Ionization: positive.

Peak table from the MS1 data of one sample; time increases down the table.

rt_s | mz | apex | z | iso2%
943 | 114.019 | 1.5e1 | - | -
944 | 602.534 | 4.3e1 | - | -
944 | 508.455 | 4.1e1 | - | -
944 | 616.545 | 3.8e1 | - | -
944 | 636.610 | 3.5e1 | - | -
944 | 539.499 | 2.6e1 | - | -
944 | 623.595 | 2.0e1 | - | -
944 | 672.583 | 1.9e1 | - | -
944 | 186.973 | 5.2e1 | - | -
944 | 616.533 | 3.7e1 | - | -
944 | 553.514 | 3.2e1 | - | -
945 | 365.253 | 5.4e1 | - | -
945 | 617.394 | 4.1e1 | - | -
945 | 138.980 | 2.3e1 | - | -
945 | 137.975 | 1.4e1 | - | -
945 | 630.551 | 4.1e1 | - | -
945 | 575.494 | 2.7e1 | - | -
945 | 584.449 | 2.2e1 | - | -
946 | 406.316 | 4.3e1 | - | -
946 | 300.891 | 3.3e1 | - | -
946 | 115.970 | 2.3e1 | - | -
946 | 111.525 | 6.9e1 | - | -
946 | 529.338 | 3.8e1 | - | -
946 | 551.496 | 3.6e1 | - | -
946 | 581.535 | 3.3e1 | - | -
946 | 494.434 | 2.5e1 | - | -
946 | 301.136 | 1.8e1 | - | -
947 | 578.526 | 7.9e1 | - | -
947 | 568.550 | 5.7e1 | - | -
947 | 813.461 | 4.8e1 | - | -
947 | 243.879 | 3.8e1 | - | -
947 | 541.529 | 2.7e1 | - | -
947 | 601.229 | 1.8e1 | - | -
947 | 970.525 | 1.8e1 | - | -
947 | 564.510 | 7.7e1 | - | -
947 | 592.543 | 7.3e1 | - | -
947 | 524.484 | 6.5e1 | - | -
947 | 140.998 | 5.4e1 | - | -
947 | 568.540 | 4.8e1 | - | -
947 | 546.469 | 4.7e1 | 1 | -
947 | 524.379 | 2.9e1 | - | -
947 | 555.534 | 2.8e1 | - | -
947 | 628.545 | 2.5e1 | - | -
947 | 517.097 | 2.4e1 | - | -
947 | 614.526 | 2.3e1 | - | -
948 | 341.918 | 5.3e1 | 1 | -
948 | 574.495 | 4.4e1 | - | -
948 | 646.593 | 3.3e1 | - | -
948 | 455.256 | 2.5e1 | - | -
948 | 633.564 | 2.3e1 | - | -
948 | 649.389 | 2.3e1 | - | -
948 | 1167.561 | 1.9e1 | - | -
948 | 245.879 | 1.7e1 | - | -
948 | 100.965 | 1.4e1 | - | -
948 | 550.503 | 7.2e1 | - | -
948 | 510.474 | 5.4e1 | - | -
948 | 624.596 | 4.8e1 | - | -
948 | 532.454 | 3.0e1 | - | -
948 | 583.565 | 2.5e1 | - | -
948 | 493.113 | 2.2e1 | - | -
948 | 634.388 | 1.4e1 | - | -
949 | 588.512 | 5.4e1 | - | -
949 | 468.424 | 1.7e1 | - | -
949 | 241.883 | 1.7e1 | - | -
949 | 606.556 | 6.7e1 | - | -
949 | 536.484 | 6.1e1 | - | -
949 | 540.514 | 5.8e1 | - | -
949 | 715.152 | 3.0e1 | - | -
949 | 642.551 | 2.4e1 | - | -
949 | 492.423 | 2.2e1 | - | -
949 | 382.940 | 2.1e1 | - | -
949 | 513.495 | 1.7e1 | - | -
949 | 470.447 | 1.4e1 | - | -
950 | 592.534 | 7.1e1 | - | -
950 | 610.588 | 4.3e1 | - | -
950 | 646.583 | 4.2e1 | - | -
950 | 581.548 | 3.7e1 | - | -
950 | 142.995 | 2.7e1 | - | -
950 | 688.635 | 2.4e1 | - | -
950 | 103.965 | 1.9e1 | - | -
950 | 645.567 | 1.9e1 | - | -
950 | 137.969 | 1.6e1 | - | -
950 | 544.486 | 1.5e1 | - | -
950 | 566.531 | 9.2e1 | - | -
950 | 184.988 | 8.2e1 | - | -
950 | 582.552 | 4.8e1 | - | -
950 | 622.582 | 4.5e1 | 1 | -
950 | 546.477 | 3.3e1 | - | -
950 | 520.455 | 3.2e1 | - | -
950 | 586.498 | 3.1e1 | - | -
950 | 563.496 | 2.9e1 | - | -
950 | 676.615 | 2.5e1 | - | -
951 | 602.527 | 5.4e1 | - | -
951 | 551.501 | 3.6e1 | - | -
951 | 512.482 | 3.5e1 | - | -
951 | 158.966 | 2.5e1 | - | -
951 | 637.621 | 2.0e1 | - | -
951 | 442.297 | 2.0e1 | - | -
951 | 590.525 | 6.8e1 | - | -
951 | 689.441 | 4.9e1 | - | -
